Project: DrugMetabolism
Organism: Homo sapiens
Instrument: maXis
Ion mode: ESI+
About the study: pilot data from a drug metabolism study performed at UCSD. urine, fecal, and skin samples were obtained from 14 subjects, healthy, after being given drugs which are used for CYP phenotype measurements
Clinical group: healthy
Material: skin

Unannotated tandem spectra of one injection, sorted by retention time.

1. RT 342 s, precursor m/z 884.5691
- large: 880.6031, 881.5383, 881.5933, 882.0469, 882.5488, 884.5658
- medium: 171.1380, 883.0501
- small: 89.0552, 227.1994

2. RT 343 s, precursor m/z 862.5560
- large: 859.5310, 860.0347, 862.5543
- medium: 227.1990, 860.5384, 860.5698
- small: 133.0839, 177.1109, 228.2050, 311.2962

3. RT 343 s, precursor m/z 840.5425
- large: 836.5779, 837.5146, 838.0185, 840.5421
- medium: 227.1990, 837.5838, 838.5236, 838.5626
- small: 133.0821, 177.1137

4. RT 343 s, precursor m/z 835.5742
- large: 835.5760
- medium: 227.2004, 833.5618, 833.5975
- small: 133.0836, 228.2052, 397.3305, 831.5377, 831.6132, 832.5563

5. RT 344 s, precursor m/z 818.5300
- large: 818.5283
- medium: 227.2005, 815.5016, 816.0151, 816.5190, 816.5554
- small: 89.0547, 221.1397, 311.2985, 312.3021

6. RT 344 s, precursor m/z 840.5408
- large: 837.5236, 838.0219, 840.5410
- medium: 227.2001, 836.5815, 838.5252, 838.5692, 839.0249
- small: 89.0575, 255.2308

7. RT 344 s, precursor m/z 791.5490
- large: 459.3246, 460.3268, 791.5474
- medium: 227.1993, 353.3006, 789.5301, 789.5573
- small: 461.3311, 787.5214, 788.5210

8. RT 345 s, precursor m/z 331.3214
- large: 85.0967, 99.1133, 113.1289, 127.1445
- medium: 86.1022, 97.0968, 117.0874, 141.1608, 155.1777, 197.2271

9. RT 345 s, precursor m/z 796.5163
- large: 796.5158
- medium: 227.2004, 792.5524, 793.4923, 793.5496, 794.0360, 794.5374
- small: 133.0851, 177.1107, 353.3037

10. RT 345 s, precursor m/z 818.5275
- large: 815.5081, 816.0134, 818.5286
- medium: 227.2019, 353.3018, 815.0742, 815.5734, 816.5125, 816.5566, 817.0068

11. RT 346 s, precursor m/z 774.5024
- large: 774.5009
- medium: 227.2002, 441.3736, 771.4821, 772.0236, 772.5268
- small: 133.0853, 353.3068, 442.3743, 445.2374

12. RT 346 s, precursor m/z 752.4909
- large: 752.4893
- medium: 750.0094, 750.5079
- small: 89.0562, 133.0826, 166.0884, 177.1123, 227.1983, 749.4696, 749.5355
